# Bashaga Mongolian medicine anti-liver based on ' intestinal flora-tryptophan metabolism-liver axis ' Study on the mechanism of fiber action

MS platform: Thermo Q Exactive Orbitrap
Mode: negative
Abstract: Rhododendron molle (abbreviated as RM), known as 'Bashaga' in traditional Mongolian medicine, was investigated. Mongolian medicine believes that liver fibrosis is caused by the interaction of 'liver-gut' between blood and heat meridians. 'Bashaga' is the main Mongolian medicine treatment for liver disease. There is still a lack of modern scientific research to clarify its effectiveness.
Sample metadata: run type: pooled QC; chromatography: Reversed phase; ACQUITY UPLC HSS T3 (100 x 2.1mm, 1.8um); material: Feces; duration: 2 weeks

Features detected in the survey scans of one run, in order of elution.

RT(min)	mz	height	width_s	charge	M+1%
4.56	113.0231	2.4e4	43	-	-
4.56	524.3305	2.4e4	18	-	-
4.60	407.1744	2.9e5	26	-	-
4.60	253.1443	2.9e5	24	-	-
4.60	213.9160	2.9e5	46	-	-
4.60	285.2070	1.9e5	9	-	-
4.60	351.2176	1.8e5	18	1	23
4.60	399.1843	1.6e5	15	-	-
4.60	795.4524	1.4e5	9	-	-
4.60	323.1534	1.3e5	9	-	-
4.60	333.2072	1.1e5	9	-	-
4.60	331.1553	9.3e4	11	-	-
4.60	241.1442	8.8e4	15	-	-
4.60	337.2020	7.8e4	11	-	-
4.60	477.2858	6.1e4	33	-	-
4.60	465.2855	5.0e4	24	-	-
4.60	493.2807	3.9e4	20	-	-
4.60	381.2646	3.1e4	13	-	-
4.60	197.8001	2.9e4	18	-	-
4.60	251.8456	2.9e4	15	-	-
4.60	305.1757	2.3e4	15	-	-
4.64	498.2894	3.2e5	9	1	26
4.64	471.2752	1.6e5	11	-	-
4.64	239.9033	1.6e5	52	-	-
4.64	325.2019	1.6e5	31	1	19
4.64	343.0726	1.4e5	9	-	-
4.64	347.1863	6.5e4	26	-	-
4.64	303.1089	5.3e4	22	-	-
4.64	509.3481	5.1e4	85	-	-
4.64	537.2887	4.8e4	13	-	-
4.64	478.3255	4.1e4	76	-	-
4.64	611.3446	3.9e4	22	-	-
4.64	553.3389	3.7e4	68	-	-
4.64	553.3742	3.0e4	46	-	-
4.64	585.3095	2.9e4	13	-	-
4.64	596.3223	2.8e4	11	-	-
4.67	551.2684	4.5e5	11	1	29
4.67	291.1238	2.3e5	13	-	-
4.67	449.1852	1.4e5	9	-	-
4.67	225.0553	1.0e5	9	-	-
4.67	109.0394	8.3e4	26	-	-
4.67	287.7466	8.3e4	22	-	-
4.67	307.1187	6.4e4	13	-	-
4.67	219.8448	6.2e4	24	-	-
4.67	360.7146	5.2e4	26	-	-
4.67	306.8156	5.1e4	39	-	-
4.67	122.0347	4.8e4	22	-	-
4.67	307.1915	3.3e4	13	-	-
4.67	395.2079	3.2e4	22	-	-
4.67	136.0504	3.0e4	20	-	-
4.67	157.0508	2.6e4	9	-	-
4.67	209.8332	2.6e4	33	-	-
4.67	157.8620	2.5e4	13	-	-
4.67	114.9328	2.5e4	29	-	-
4.67	116.0241	2.4e4	31	-	-
4.71	313.2385	5.1e5	7	1	20
4.71	224.8264	5.1e5	42	-	-
4.71	193.8148	3.4e5	22	-	-
4.71	245.8945	3.2e5	39	-	-
4.71	327.1812	2.5e5	9	-	-
4.71	765.4419	2.0e5	7	-	-
4.71	553.3201	1.8e5	9	-	-
4.71	471.2425	1.5e5	11	1	28
4.71	579.2635	1.5e5	9	-	-
4.71	498.2501	1.1e5	11	-	-
4.71	497.3488	1.1e5	11	1	46
4.71	225.9261	1.0e5	42	-	-
4.71	539.3036	1.0e5	26	-	-
4.71	485.3271	1.0e5	9	-	-
4.71	385.2055	9.9e4	9	-	-
4.71	227.1286	9.7e4	9	-	-
4.71	280.1243	9.7e4	44	-	-
4.71	491.3386	9.1e4	18	-	-
4.71	569.3145	8.8e4	20	-	-
4.71	565.2838	8.5e4	11	-	-
4.71	397.1678	8.4e4	29	-	-
4.71	289.7436	8.2e4	35	-	-
4.71	505.3172	8.1e4	35	1	54
4.71	249.8486	7.7e4	15	-	-
4.71	279.7965	7.6e4	44	-	-
4.71	207.8361	7.4e4	15	-	-
4.71	543.2639	7.0e4	15	-	-
4.71	292.6221	6.9e4	18	-	-
4.71	469.2265	6.1e4	13	-	-
4.71	535.3275	5.7e4	22	-	-
4.71	221.8419	5.7e4	11	-	-
4.71	397.2220	4.9e4	35	-	-
4.71	462.2942	4.9e4	11	-	-
4.71	529.3195	4.9e4	9	-	-
4.71	381.2280	4.6e4	15	-	-
4.71	357.2283	4.0e4	31	-	-
4.71	252.9161	3.9e4	24	-	-
4.71	153.8675	3.8e4	24	-	-
4.71	179.0705	3.5e4	15	-	-
4.71	180.8302	3.4e4	18	-	-
4.71	425.2544	3.4e4	24	-	-
4.71	315.1091	3.2e4	15	-	-
4.71	401.2543	3.1e4	26	-	-
4.71	554.2874	2.9e4	18	-	-
4.75	526.3207	4.1e5	9	1	33
4.75	267.1274	2.2e5	9	-	-
4.75	387.2538	8.8e4	13	-	-
4.75	524.3052	8.7e4	9	-	-
4.75	483.2058	7.9e4	9	-	-
4.75	357.2647	7.2e4	22	-	-
4.75	137.0345	2.7e4	24	-	-
4.75	359.2075	2.4e4	20	-	-
4.78	484.3028	4.1e5	7	1	27
4.78	107.0238	2.3e4	11	-	-
4.82	357.1742	1.7e5	11	1	22
4.82	433.2594	8.0e4	20	-	-
4.82	541.3156	5.1e4	11	-	-
4.82	535.2369	5.0e4	13	-	-
4.82	774.4434	3.4e4	9	-	-
4.82	280.6263	2.6e4	24	-	-
4.86	207.1020	3.5e5	11	-	-
4.86	498.2893	2.6e5	9	-	-
4.86	475.3064	2.5e5	11	1	32
4.86	251.0923	1.7e5	9	-	-
4.86	389.2698	1.6e5	9	-	-
4.86	149.9120	1.5e5	46	-	-
4.86	501.2859	1.3e5	11	-	-
4.86	435.2752	9.6e4	11	-	-
4.86	591.3185	9.0e4	9	-	-
4.86	495.2962	7.0e4	13	-	-
4.86	242.8994	6.5e4	24	-	-
4.86	285.1261	6.0e4	11	-	-
4.86	619.2565	5.4e4	11	-	-
4.86	521.2584	4.7e4	9	-	-
4.86	483.3325	3.9e4	22	-	-
4.86	247.8921	3.9e4	46	-	-
4.86	314.8175	3.6e4	20	-	-
4.86	443.2801	3.5e4	20	-	-
4.86	192.9281	2.9e4	37	-	-
4.86	492.7709	2.9e4	20	-	-
4.89	255.1600	3.5e5	15	1	17
4.89	651.4109	3.3e5	9	1	42
4.89	515.3018	2.2e5	9	-	-
4.89	399.1843	1.6e5	13	1	16
4.89	243.1598	1.3e5	9	-	-
4.89	383.2230	6.9e4	11	-	-
4.89	373.1686	6.4e4	13	-	-
4.89	423.2057	3.3e4	20	-	-
4.89	507.2053	2.9e4	13	-	-
4.89	385.2594	2.9e4	26	-	-
4.89	218.8759	2.3e4	35	-	-
4.93	503.2319	1.1e5	9	-	-
4.93	485.3268	6.3e4	11	-	-
4.93	408.7884	3.8e4	13	-	-
4.93	311.1687	2.9e4	17	-	-
4.93	375.2173	2.4e4	24	-	-
4.93	473.2526	2.3e4	20	-	-
4.93	211.9207	2.3e4	13	-	-
4.97	457.2960	7.8e4	20	1	34
4.97	177.0912	4.7e4	20	-	-
4.97	179.9354	3.5e4	20	-	-
4.97	325.1658	3.3e4	15	-	-
4.97	317.1424	3.0e4	9	-	-
4.97	187.0968	2.5e4	55	-	-
5.00	451.2701	2.8e5	15	1	33
5.00	164.8351	1.9e5	72	-	-
5.00	224.8030	1.9e5	33	-	-
5.00	537.2888	1.5e5	13	-	-
5.00	191.9455	1.4e5	118	-	-
5.00	553.2842	1.3e5	9	-	-
5.00	226.8008	1.1e5	33	-	-
5.00	545.2787	9.5e4	11	-	-
5.00	377.2331	9.3e4	42	-	-
5.00	343.2489	9.1e4	9	-	-
5.00	445.2958	8.7e4	20	1	34
5.00	259.1914	8.0e4	9	-	-
5.00	555.3535	6.5e4	48	-	-
5.00	479.3382	6.2e4	42	-	-
5.00	553.2458	6.1e4	7	-	-
5.00	402.3123	5.9e4	9	-	-
5.00	475.2687	4.9e4	17	-	-
5.00	293.6300	4.6e4	20	-	-
5.00	383.2077	3.9e4	7	-	-
5.00	316.7391	3.7e4	13	-	-
5.00	119.9457	3.2e4	13	-	-
5.00	138.9057	2.8e4	17	-	-
5.00	350.2056	2.7e4	9	-	-
5.00	195.8011	2.6e4	17	-	-
5.00	232.8583	2.5e4	24	-	-
5.00	126.8798	2.3e4	15	-	-
5.04	463.3066	1.8e5	22	1	34
5.04	465.3224	1.5e5	15	-	-
5.04	535.3638	1.3e5	15	-	-
5.04	565.2839	7.2e4	17	-	-
5.04	148.0505	4.2e4	26	-	-
5.04	237.1857	3.7e4	9	-	-
5.04	243.7551	2.4e4	31	-	-
5.07	539.3047	4.1e5	13	1	42
5.07	311.1864	2.2e5	9	-	-
5.07	498.2820	1.9e5	13	-	-
5.07	485.2915	1.5e5	13	1	29
5.07	495.3327	1.5e5	13	1	37
5.07	249.1130	1.2e5	11	-	-
5.07	567.2991	8.0e4	13	-	-
5.07	223.1699	4.1e4	9	-	-
5.07	399.2750	2.9e4	11	-	-
5.07	263.8661	2.9e4	17	-	-
5.11	410.2312	3.3e5	17	1	21
5.11	596.3229	3.2e5	11	1	37
5.11	325.2020	1.8e5	13	1	21
5.11	719.4133	7.9e4	22	1	40
5.15	381.1717	5.1e5	9	-	-
5.15	883.5020	4.5e5	7	-	-
5.15	126.9038	3.6e5	46	-	-
5.15	926.4840	3.5e5	7	1	41
5.15	554.1238	3.4e5	9	-	-
5.15	552.1269	3.0e5	15	1	29
5.15	461.2912	2.6e5	9	1	31
5.15	580.1975	2.6e5	13	1	42
5.15	683.1454	2.1e5	11	-	-
5.15	554.2038	2.1e5	15	-	-
5.15	393.1953	2.1e5	15	-	-
5.15	551.3043	2.0e5	9	1	28
5.15	535.2203	1.8e5	13	-	-
5.15	498.3184	1.6e5	13	-	-
5.15	578.2195	1.5e5	11	1	39
5.15	265.1446	1.4e5	11	-	-
5.15	605.2032	1.4e5	13	-	-
5.15	165.0183	1.4e5	55	-	-
5.15	527.1873	1.3e5	13	-	-
5.15	423.1850	1.2e5	11	-	-
5.15	145.8611	1.0e5	31	-	-
5.15	582.2133	9.9e4	11	-	-
5.15	401.2000	9.5e4	13	-	-
5.15	457.2806	8.0e4	19	-	-
5.15	225.0552	7.2e4	7	-	-
5.15	465.2858	6.7e4	13	-	-
5.15	179.8410	6.2e4	24	-	-
5.15	139.8716	6.0e4	69	-	-
5.15	527.2664	5.8e4	11	-	-
5.15	392.2292	5.4e4	17	-	-
5.15	160.0241	5.3e4	15	-	-
5.15	525.3252	4.7e4	17	-	-
5.15	356.0471	4.6e4	48	-	-
5.15	700.1348	4.2e4	17	-	-
5.15	439.2700	4.1e4	22	-	-
5.15	527.3044	3.9e4	43	-	-
5.22	157.0509	3.4e4	13	-	-
5.26	721.4293	4.4e5	15	1	38
5.26	486.3183	4.3e5	6	1	26
5.26	549.1037	2.4e5	6	-	-
5.26	491.3014	2.3e5	9	1	21
5.26	459.1791	2.1e5	9	-	-
5.26	497.3486	1.6e5	13	1	37
5.26	269.1759	1.6e5	6	-	-
5.26	553.3200	1.1e5	19	-	-
5.26	897.4841	1.1e5	11	-	-
5.26	159.8776	1.1e5	19	-	-
5.26	487.1739	1.0e5	9	-	-
5.26	449.2915	1.0e5	9	-	-
5.26	176.0344	9.8e4	185	-	-
5.26	177.8439	6.9e4	24	-	-
5.26	177.0911	6.6e4	15	-	-
5.26	572.3439	6.5e4	15	-	-
5.26	655.4418	6.2e4	28	-	-
5.26	557.3693	5.7e4	26	-	-
5.26	159.8857	3.9e4	15	-	-
5.26	523.2735	3.9e4	26	-	-
5.26	403.2849	3.8e4	13	-	-
5.29	631.3265	4.5e5	6	1	43
5.29	102.9474	3.8e5	9	-	-
5.29	695.2744	3.3e5	6	-	-
5.29	680.3275	3.1e5	6	1	28
5.29	649.2690	2.8e5	6	-	-
5.29	327.2176	2.2e5	24	1	22
5.29	921.4847	2.1e5	9	-	-
5.29	497.2942	1.9e5	9	1	41
5.29	477.3219	1.7e5	17	-	-
5.29	503.3381	1.4e5	13	1	34
5.29	549.2523	1.3e5	6	-	-
5.29	712.2644	1.3e5	6	-	-
5.29	407.2105	1.2e5	13	-	-
5.29	459.1145	1.0e5	9	-	-
5.29	505.3536	1.0e5	13	-	-
5.29	375.1941	1.0e5	9	-	-
5.29	320.8861	7.7e4	83	-	-
5.29	659.3178	7.2e4	20	-	-
5.29	591.3183	6.4e4	13	-	-
5.29	180.8301	4.9e4	13	-	-
5.29	443.2803	4.6e4	28	-	-
5.29	657.4572	4.5e4	26	-	-
5.33	593.1299	2.4e5	11	-	-
5.33	493.3173	8.3e4	46	1	31
5.33	201.1488	3.4e4	7	-	-
5.33	451.3063	2.7e4	11	-	-
5.36	355.2489	4.0e4	33	-	-
5.36	149.0233	3.0e4	91	-	-
5.40	309.2070	1.8e5	13	1	19
5.40	519.2782	1.4e5	9	-	-
5.40	209.0449	1.0e5	169	-	-
5.40	491.3380	7.9e4	46	1	35
5.40	403.2490	7.8e4	11	-	-
5.40	523.3275	7.6e4	24	-	-
5.40	513.2888	5.3e4	20	-	-
5.40	451.2160	5.1e4	11	-	-
5.40	585.4003	4.4e4	13	-	-
5.40	523.3635	4.3e4	24	-	-
5.40	129.0181	3.2e4	76	-	-
5.40	495.3689	2.9e4	17	-	-
5.40	551.3589	2.7e4	41	-	-
5.44	309.1707	4.8e5	9	-	-
5.44	407.2802	4.4e5	11	1	33
5.44	174.9552	3.9e5	143	-	-
5.44	221.1541	3.1e5	9	-	-
5.44	489.3586	1.9e5	11	1	31
5.44	891.4738	1.9e5	6	-	-
5.44	454.0176	1.7e5	6	-	-
5.44	465.2979	1.6e5	9	1	30
5.44	209.9484	1.2e5	54	-	-
5.44	240.9017	1.2e5	89	-	-
5.44	471.2425	1.1e5	11	-	-
5.44	361.1630	1.1e5	6	-	-
5.44	578.1816	1.1e5	13	-	-
5.44	457.2960	1.1e5	15	-	-
5.44	511.3279	9.9e4	9	-	-
5.44	525.2881	8.7e4	9	-	-
5.44	146.9603	8.3e4	135	-	-
5.44	377.2331	7.3e4	15	-	-
5.44	529.2418	7.2e4	6	-	-
5.44	781.5592	6.6e4	15	-	-
5.44	401.2807	6.4e4	17	-	-
5.44	393.1007	6.4e4	9	-	-
5.44	148.9177	6.3e4	24	-	-
5.44	419.2915	5.9e4	17	-	-
5.44	166.8907	5.6e4	15	-	-
5.44	158.9775	5.5e4	20	-	-
5.44	241.7574	5.2e4	9	-	-
5.44	287.2227	4.9e4	9	-	-
5.44	379.2491	4.9e4	9	-	-
5.44	397.2594	4.7e4	9	-	-
5.44	481.3169	4.2e4	22	-	-
5.44	197.8166	4.1e4	30	-	-
5.44	179.9354	3.8e4	13	-	-
5.44	165.0547	3.6e4	17	-	-
5.47	457.2572	4.9e5	9	1	27
5.47	307.1915	3.7e5	9	-	-
5.47	779.5459	2.7e5	7	-	-
5.47	550.1111	1.9e5	11	-	-
5.47	552.1083	1.7e5	11	1	33
5.47	198.8077	1.6e5	93	-	-
5.47	405.2643	1.3e5	11	-	-
5.47	216.0126	1.3e5	178	-	-
5.47	279.1600	1.2e5	9	-	-
5.47	251.2013	1.2e5	7	-	-
5.47	552.1888	1.1e5	13	-	-
5.47	208.9358	1.1e5	72	-	-
5.47	365.2333	1.1e5	13	-	-
5.47	463.3430	9.3e4	20	1	26
5.47	453.2684	7.9e4	11	-	-
5.47	603.1870	7.7e4	11	-	-
5.47	569.1798	6.1e4	9	-	-
5.47	519.2277	5.3e4	9	-	-
5.47	379.2145	5.0e4	13	-	-
5.47	463.2703	4.3e4	11	-	-
5.47	576.2027	4.3e4	15	-	-
5.47	405.1948	4.2e4	13	-	-
5.47	533.2047	3.9e4	7	-	-
5.47	248.9215	3.7e4	22	-	-
5.51	449.3273	2.8e5	28	1	32
5.51	681.1285	4.8e4	9	-	-
5.51	541.2837	3.4e4	22	-	-
5.51	671.3483	2.5e4	11	-	-
5.54	465.3218	2.0e5	13	1	35
5.54	212.8840	1.6e5	165	-	-
5.54	339.1997	1.4e5	150	1	30
5.54	361.2055	1.3e5	11	-	-
5.54	513.3427	7.6e4	15	-	-
5.54	259.1913	6.4e4	13	-	-
5.54	529.2831	6.1e4	11	-	-
5.54	567.2982	5.9e4	13	-	-
5.54	386.2911	5.0e4	13	-	-
5.54	401.2357	4.4e4	11	-	-
5.54	243.7550	3.6e4	24	-	-
5.54	163.0027	3.5e4	26	-	-
5.54	323.1862	3.2e4	17	-	-
5.54	533.3114	3.1e4	7	-	-
5.54	490.3253	3.0e4	13	-	-
5.54	344.8645	3.0e4	30	-	-
5.54	653.4265	2.9e4	20	-	-
5.54	335.2227	2.7e4	17	-	-
5.54	126.8798	2.7e4	24	-	-
5.54	113.0231	2.7e4	15	-	-
5.54	425.2003	2.6e4	24	-	-
5.58	485.3271	3.1e5	15	-	-
5.58	387.2542	2.4e5	9	-	-
5.58	371.1532	2.3e5	9	-	-
5.58	363.2541	1.2e5	7	-	-
5.58	196.9058	4.6e4	13	-	-
5.62	580.3278	4.7e5	9	1	42
5.62	482.2869	4.4e5	9	1	22
5.62	495.2785	1.8e5	11	1	25
5.62	383.2417	1.5e5	17	-	-
5.62	369.1732	1.5e5	7	-	-
5.62	539.3042	1.3e5	15	-	-
5.62	415.1788	9.2e4	9	-	-
